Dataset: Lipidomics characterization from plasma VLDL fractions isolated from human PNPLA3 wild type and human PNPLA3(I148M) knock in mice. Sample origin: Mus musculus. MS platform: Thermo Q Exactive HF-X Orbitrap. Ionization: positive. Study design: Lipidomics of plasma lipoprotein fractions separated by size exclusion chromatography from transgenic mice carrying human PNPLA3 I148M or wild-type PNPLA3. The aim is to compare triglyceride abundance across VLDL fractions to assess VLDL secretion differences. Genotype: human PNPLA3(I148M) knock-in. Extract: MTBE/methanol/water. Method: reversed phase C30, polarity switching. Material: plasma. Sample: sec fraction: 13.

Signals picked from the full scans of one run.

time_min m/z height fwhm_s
25.37 294.192 2.7e5 10
25.37 388.194 2.6e5 3
25.37 342.188 2.6e5 5
25.37 241.130 2.6e5 277
25.37 285.192 2.5e5 32
25.37 349.160 2.5e5 4
25.37 427.205 2.5e5 5
25.37 291.181 2.5e5 8
25.37 305.197 2.4e5 8
25.37 317.194 2.4e5 14
25.37 303.254 2.3e5 10
25.37 232.155 2.2e5 253
25.37 355.245 2.1e5 20
25.37 365.266 2.1e5 14
25.37 284.172 2.1e5 8
25.37 242.125 2.1e5 9
25.37 347.194 2.0e5 6
25.37 291.254 1.9e5 79
25.37 370.184 1.8e5 5
25.37 321.229 1.8e5 8
25.38 395.215 4.2e5 7
25.38 295.957 4.1e5 8
25.38 228.146 3.9e5 33
25.38 266.198 3.9e5 14
25.38 291.156 3.7e5 12
25.38 307.224 3.6e5 29
25.38 369.225 3.6e5 9
25.38 264.182 3.5e5 10
25.38 381.236 3.5e5 8
25.38 308.183 3.5e5 10
25.38 401.227 3.5e5 5
25.38 274.151 3.4e5 7
25.38 230.187 3.4e5 12
25.38 210.135 3.4e5 12
25.38 297.192 3.4e5 12
25.38 345.240 3.4e5 13
25.38 411.210 3.3e5 5
25.38 451.204 3.3e5 7
25.38 348.178 3.3e5 6
25.38 319.188 3.3e5 12
25.38 349.210 3.2e5 5
25.38 333.203 3.2e5 11
25.38 263.150 3.1e5 14
25.38 338.193 3.1e5 8
25.38 393.199 3.0e5 8
25.38 459.231 3.0e5 3
25.38 250.130 3.0e5 12
25.38 255.145 2.9e5 40
25.38 377.205 2.9e5 6
25.38 278.198 2.9e5 9
25.38 242.926 2.8e5 3
25.38 232.120 2.8e5 8
25.38 327.214 2.8e5 26
25.38 238.130 2.7e5 8
25.38 333.166 2.6e5 9
25.38 266.161 2.6e5 12
25.38 377.230 2.6e5 7
25.38 335.144 2.5e5 6
25.38 289.239 2.5e5 16
25.38 383.215 2.5e5 8
25.38 247.192 2.5e5 12
25.38 256.140 2.5e5 9
25.38 373.308 2.4e5 10
25.38 220.119 2.1e5 15
25.38 317.208 2.0e5 17
25.38 363.214 2.0e5 8
25.38 340.209 2.0e5 18
25.38 265.141 1.9e5 20
25.38 292.213 1.9e5 15
25.39 382.183 4.2e5 5
25.39 365.193 4.2e5 9
25.39 467.236 4.2e5 5
25.39 409.231 4.1e5 5
25.39 256.176 3.9e5 51
25.39 289.117 3.8e5 26
25.39 321.240 3.7e5 28
25.39 336.178 3.6e5 7
25.39 329.157 3.6e5 8
25.39 335.182 3.6e5 10
25.39 396.199 3.6e5 4
25.39 305.172 3.4e5 12
25.39 465.219 3.2e5 5
25.39 350.194 3.1e5 7
25.39 291.193 3.0e5 12
25.39 469.252 3.0e5 5
25.39 365.155 2.9e5 4
25.39 423.210 2.8e5 5
25.39 245.107 2.7e5 21
25.39 366.188 2.6e5 8
25.39 363.250 2.5e5 18
25.39 397.231 2.5e5 6
25.39 349.198 2.4e5 12
25.39 273.086 2.2e5 11
25.39 262.166 2.2e5 12
25.39 320.183 2.1e5 14
25.39 280.213 1.8e5 18
25.41 247.156 3.7e5 10
25.41 213.207 3.5e5 12
25.41 412.318 3.5e5 10
25.41 251.162 3.0e5 27
25.41 309.240 2.9e5 17
25.41 393.236 2.9e5 5
25.41 233.176 2.8e5 14
25.41 291.218 2.7e5 30
25.41 384.199 2.7e5 5
25.41 379.245 2.2e5 10
25.41 334.199 2.2e5 4
25.41 276.182 2.1e5 13
25.41 259.070 1.7e5 18
25.42 403.318 4.0e5 12
25.42 242.173 3.9e5 7
25.42 277.202 3.0e5 21
25.42 263.162 2.8e5 7
25.42 305.245 2.7e5 15
25.42 303.193 2.2e5 9
25.42 319.260 1.7e5 16
25.44 242.198 4.1e5 10
25.44 331.224 3.6e5 20
25.44 277.177 2.6e5 11
25.44 366.225 2.3e5 7
25.44 256.087 1.7e5 7
25.44 283.080 1.7e5 10
25.44 252.109 1.5e5 7
25.46 325.235 2.8e5 25
25.46 339.250 2.5e5 25
25.46 321.178 2.4e5 12
25.46 220.156 2.1e5 6
25.46 271.213 2.0e5 9
25.46 222.172 1.7e5 10
25.46 239.161 1.6e5 35
25.46 202.192 1.5e5 16
25.47 257.197 2.0e5 11
25.47 289.202 1.9e5 13
25.47 213.098 1.7e5 17
25.47 244.191 1.6e5 9
25.47 347.194 1.5e5 16
25.47 280.258 1.2e5 11
25.48 234.135 3.4e5 17
25.48 349.271 2.6e5 18
25.48 216.146 2.5e5 30
25.48 303.229 1.6e5 15
25.48 305.234 1.5e5 15
25.50 292.152 3.9e5 15
25.50 314.153 3.9e5 14
25.50 384.287 2.5e5 8
25.50 275.187 1.7e5 11
25.50 284.208 1.4e5 6
25.50 291.167 1.4e5 10
25.50 231.182 1.3e5 11
25.50 296.191 1.2e5 19
25.50 233.114 1.1e5 15
25.51 240.182 2.9e5 26
25.51 230.161 2.5e5 16
25.51 316.151 2.4e5 16
25.51 201.171 2.3e5 28
25.51 349.173 1.7e5 12
25.51 435.221 1.7e5 7
25.51 244.160 1.6e5 8
25.51 208.145 1.3e5 16
25.51 290.197 1.2e5 6
25.51 292.177 9.7e4 7
25.53 259.188 3.8e5 13
25.53 360.158 2.1e5 12
25.53 254.197 2.0e5 18
25.53 257.091 1.7e5 30
25.53 333.276 1.2e5 28
25.53 257.071 1.1e5 21
25.55 383.252 1.9e5 11
25.55 285.203 1.9e5 24
25.55 260.183 1.6e5 16
25.55 208.156 1.1e5 28
25.56 273.192 3.0e5 22
25.56 272.183 1.7e5 11
25.56 222.180 1.5e5 15
25.56 385.231 1.2e5 12
25.56 223.131 1.2e5 16
25.58 274.166 1.8e5 16
25.59 256.087 2.4e5 5
25.59 314.193 2.2e5 14
25.59 326.194 1.2e5 14
25.59 351.189 1.1e5 18
25.61 225.110 1.8e5 8
25.61 248.162 1.6e5 18
25.62 359.215 2.3e5 11
25.64 301.198 2.2e5 23
25.64 214.166 1.9e5 15
25.64 306.167 1.4e5 13
25.64 220.935 1.2e5 18
25.64 241.123 1.1e5 7
25.64 324.214 1.0e5 12
25.65 294.167 3.1e5 17
25.65 302.193 2.6e5 21
25.65 227.198 1.5e5 19
25.65 350.893 1.0e5 21
25.67 246.176 2.4e5 16
25.67 261.167 1.4e5 14
25.67 237.146 1.2e5 18
25.68 242.161 4.2e5 37
25.68 399.245 1.8e5 13
25.68 244.086 1.4e5 20
